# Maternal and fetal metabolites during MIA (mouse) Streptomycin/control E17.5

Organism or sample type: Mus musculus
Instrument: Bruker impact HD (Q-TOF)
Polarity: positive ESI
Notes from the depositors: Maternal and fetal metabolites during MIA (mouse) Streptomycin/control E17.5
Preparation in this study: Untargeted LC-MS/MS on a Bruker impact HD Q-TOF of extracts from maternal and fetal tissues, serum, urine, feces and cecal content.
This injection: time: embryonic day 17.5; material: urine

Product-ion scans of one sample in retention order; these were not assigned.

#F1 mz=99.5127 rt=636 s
74.940, 78; 83.983, 99; 87.002, 78; 88.004, 362; 89.002, 124; 96.986, 96; 97.011, 1000; 98.010, 71

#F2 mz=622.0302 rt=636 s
117.094, 86; 158.963, 80; 184.880, 74; 223.019, 71; 245.896, 68; 254.906, 92; 255.172, 77; 289.948, 77; 349.865, 80; 379.112, 95; 391.992, 74; 393.965, 80; 448.384, 80; 476.746, 83; 540.008, 101; 553.245, 74; 558.002, 77; 614.781, 77; 619.192, 95; 619.358, 98; 620.372, 77; 622.031, 1000

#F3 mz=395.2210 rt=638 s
83.084, 139; 100.969, 139; 156.992, 173; 173.050, 129; 176.012, 173; 183.042, 129; 189.006, 233; 201.009, 134; 203.030, 129; 213.046, 158; 219.167, 158; 272.855, 168; 310.169, 149; 313.170, 168; 331.183, 158; 333.189, 208; 351.841, 188; 353.295, 243; 354.204, 208; 367.199, 1000; 372.137, 198; 372.203, 168

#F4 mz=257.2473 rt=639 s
81.070, 1000; 85.101, 500; 103.074, 455; 106.061, 296; 111.080, 318; 141.974, 455; 157.120, 500; 174.877, 364; 187.173, 978; 202.896, 432; 205.181, 704; 233.891, 591; 250.975, 409; 251.913, 364; 252.909, 455

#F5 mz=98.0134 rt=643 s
88.004, 1000; 89.006, 426; 95.995, 630

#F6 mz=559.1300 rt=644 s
87.044, 98; 168.982, 55; 173.074, 38; 220.908, 36; 223.063, 71; 224.066, 48; 227.013, 42; 269.837, 40; 308.845, 57; 344.152, 69; 366.886, 76; 369.218, 40; 410.771, 57; 455.699, 42; 476.760, 46; 514.790, 40; 515.804, 48; 521.256, 48; 549.380, 40; 556.370, 44; 556.492, 40; 559.134, 1000

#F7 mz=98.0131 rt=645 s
96.007, 694; 98.012, 1000

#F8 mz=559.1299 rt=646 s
223.061, 66; 225.061, 153; 240.106, 72; 253.952, 103; 272.188, 75; 313.194, 62; 337.068, 66; 355.072, 62; 356.062, 66; 385.844, 81; 396.762, 97; 398.720, 69; 455.719, 81; 463.736, 94; 473.264, 66; 476.238, 81; 477.792, 59; 508.762, 59; 511.798, 97; 534.190, 88; 555.698, 59; 559.136, 1000

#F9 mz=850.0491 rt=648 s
87.044, 60; 111.014, 65; 117.091, 82; 166.085, 58; 167.946, 65; 191.906, 82; 276.992, 91; 291.211, 72; 328.971, 62; 338.943, 77; 349.255, 82; 459.981, 62; 543.985, 65; 675.973, 173; 782.049, 60; 804.376, 58; 807.901, 137; 807.997, 1000; 808.990, 168; 809.999, 89; 848.056, 62; 850.044, 502

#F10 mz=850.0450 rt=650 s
87.044, 152; 176.957, 45; 185.946, 79; 227.930, 85; 308.964, 45; 348.965, 61; 411.933, 55; 482.011, 51; 484.688, 53; 515.347, 47; 519.265, 49; 519.601, 69; 522.468, 73; 563.978, 65; 583.965, 79; 675.977, 109; 746.376, 49; 750.650, 51; 807.936, 158; 808.008, 1000; 808.995, 198; 850.036, 243

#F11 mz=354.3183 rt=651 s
75.026, 115; 77.004, 90; 101.045, 120; 107.050, 95; 115.964, 155; 117.072, 195; 124.994, 120; 127.083, 175; 141.110, 125; 147.095, 140; 149.098, 115; 193.008, 100; 264.272, 120; 266.277, 110; 304.757, 125; 313.300, 265; 326.825, 85; 330.831, 110; 331.301, 645; 332.291, 155; 351.831, 125; 354.316, 1000

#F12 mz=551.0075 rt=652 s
87.044, 462; 115.964, 235; 117.960, 286; 184.889, 244; 200.123, 219; 208.109, 260; 249.796, 252; 263.848, 227; 284.705, 269; 302.864, 227; 353.908, 336; 379.734, 227; 410.856, 235; 470.668, 227; 495.934, 336; 527.984, 580; 528.504, 294; 530.346, 386; 537.007, 1000; 539.507, 504; 541.492, 244; 549.353, 252

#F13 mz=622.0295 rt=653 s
98.996, 70; 115.963, 102; 117.090, 136; 125.996, 73; 139.102, 86; 157.123, 73; 164.935, 104; 175.133, 84; 204.160, 70; 210.917, 70; 251.183, 68; 264.931, 68; 273.221, 76; 289.204, 81; 289.939, 76; 413.986, 97; 439.750, 73; 457.968, 70; 539.643, 70; 540.006, 84; 619.363, 334; 622.029, 1000

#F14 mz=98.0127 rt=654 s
88.011, 1000; 96.009, 431

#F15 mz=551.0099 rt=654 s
87.041, 954; 115.966, 885; 140.043, 264; 158.961, 299; 184.976, 322; 204.141, 402; 247.931, 402; 258.173, 287; 287.196, 345; 392.870, 310; 402.765, 299; 443.696, 391; 506.735, 287; 526.496, 379; 527.952, 333; 527.991, 540; 529.485, 379; 529.997, 287; 533.563, 299; 536.994, 1000; 539.515, 402; 548.513, 287

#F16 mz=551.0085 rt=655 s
80.953, 259; 87.044, 267; 95.009, 437; 115.076, 237; 115.965, 393; 117.096, 230; 135.969, 222; 159.069, 281; 216.142, 230; 229.140, 244; 287.118, 230; 287.683, 215; 399.807, 259; 451.971, 215; 516.513, 274; 527.998, 1000; 528.487, 289; 528.987, 222; 536.948, 333; 537.004, 674; 541.484, 393; 549.333, 237

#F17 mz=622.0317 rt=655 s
162.904, 99; 227.923, 82; 248.980, 79; 254.930, 68; 321.875, 79; 323.845, 89; 331.950, 79; 332.933, 68; 334.901, 72; 351.961, 68; 353.293, 110; 356.966, 75; 411.778, 96; 452.702, 79; 483.667, 79; 519.997, 68; 538.776, 79; 580.553, 68; 610.222, 79; 619.361, 308; 620.354, 75; 622.028, 1000

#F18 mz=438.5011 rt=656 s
135.977, 34; 181.155, 32; 183.053, 47; 184.075, 53; 184.884, 69; 187.149, 39; 195.001, 45; 270.314, 41; 282.824, 41; 284.805, 39; 315.328, 55; 326.968, 34; 333.180, 63; 337.212, 47; 378.694, 41; 381.292, 34; 383.261, 41; 390.833, 71; 412.865, 39; 436.311, 59; 436.729, 47; 438.506, 1000

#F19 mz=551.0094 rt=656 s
115.963, 290; 119.959, 282; 159.116, 214; 189.125, 221; 202.052, 298; 247.932, 290; 336.876, 282; 346.064, 229; 346.840, 282; 403.126, 282; 415.725, 221; 495.271, 237; 501.837, 260; 519.511, 366; 524.813, 229; 526.428, 282; 526.485, 321; 527.994, 1000; 528.996, 267; 537.000, 733; 537.988, 527; 539.498, 412

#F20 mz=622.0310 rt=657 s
82.033, 69; 171.016, 78; 246.918, 69; 247.067, 81; 247.931, 93; 269.946, 75; 295.946, 72; 298.951, 84; 306.207, 87; 309.323, 72; 313.197, 69; 323.150, 96; 413.947, 87; 438.339, 81; 517.466, 96; 540.020, 105; 584.683, 72; 618.408, 90; 619.334, 111; 619.379, 93; 619.457, 93; 622.024, 1000

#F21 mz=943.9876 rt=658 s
224.011, 81; 233.169, 96; 243.044, 115; 285.806, 96; 406.683, 81; 421.251, 100; 552.640, 105; 587.544, 120; 591.590, 91; 632.778, 105; 792.503, 100; 807.976, 148; 809.098, 110; 832.534, 139; 844.618, 100; 858.047, 120; 862.960, 91; 872.574, 81; 880.130, 110; 896.787, 110; 900.993, 86; 943.987, 1000

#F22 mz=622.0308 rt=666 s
233.178, 100; 248.980, 92; 252.933, 161; 267.929, 88; 287.187, 142; 329.963, 127; 413.976, 131; 447.716, 127; 455.989, 85; 475.993, 104; 534.969, 112; 542.662, 85; 553.707, 85; 572.849, 88; 573.351, 115; 578.524, 100; 588.137, 92; 601.991, 104; 619.368, 177; 620.358, 235; 620.426, 154; 622.025, 1000

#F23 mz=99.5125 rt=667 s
88.005, 114; 88.998, 136; 92.949, 110; 97.009, 1000; 98.005, 110

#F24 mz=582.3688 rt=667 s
82.948, 21; 87.044, 121; 183.063, 21; 200.125, 38; 203.128, 22; 233.120, 21; 261.157, 36; 287.185, 39; 301.177, 27; 348.299, 20; 365.744, 22; 416.986, 24; 417.251, 29; 505.087, 21; 533.337, 21; 556.638, 26; 557.384, 23; 579.378, 29; 579.891, 71; 580.319, 21; 580.399, 47; 582.369, 1000

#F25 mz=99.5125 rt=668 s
78.998, 108; 87.945, 66; 88.004, 174; 97.010, 1000; 97.106, 114; 98.008, 266

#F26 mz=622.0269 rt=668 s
87.047, 102; 175.126, 94; 205.971, 102; 217.080, 90; 245.937, 98; 267.947, 90; 318.931, 94; 344.935, 143; 350.180, 94; 371.713, 90; 457.990, 98; 475.985, 176; 486.097, 94; 518.025, 94; 558.019, 184; 583.649, 98; 592.646, 131; 604.446, 111; 619.372, 553; 619.414, 152; 620.070, 111; 622.027, 1000

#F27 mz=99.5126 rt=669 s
76.930, 41; 79.000, 82; 87.002, 117; 88.008, 146; 97.009, 1000

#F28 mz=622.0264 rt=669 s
167.941, 87; 211.915, 90; 236.829, 81; 247.830, 102; 248.979, 93; 254.917, 81; 256.133, 75; 264.176, 164; 269.933, 96; 338.780, 66; 344.775, 69; 393.965, 63; 424.896, 69; 436.802, 66; 460.837, 63; 541.026, 122; 548.822, 69; 573.369, 78; 619.364, 364; 619.786, 99; 620.380, 137; 622.029, 1000

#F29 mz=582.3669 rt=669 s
149.096, 29; 200.126, 25; 203.120, 32; 229.140, 25; 252.947, 29; 261.169, 47; 277.866, 44; 374.195, 28; 377.719, 25; 386.778, 28; 387.235, 40; 466.800, 27; 502.015, 35; 516.086, 25; 522.654, 28; 535.288, 40; 537.634, 39; 538.796, 25; 559.861, 30; 579.887, 190; 580.380, 69; 582.367, 1000

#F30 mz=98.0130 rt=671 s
93.006, 1000
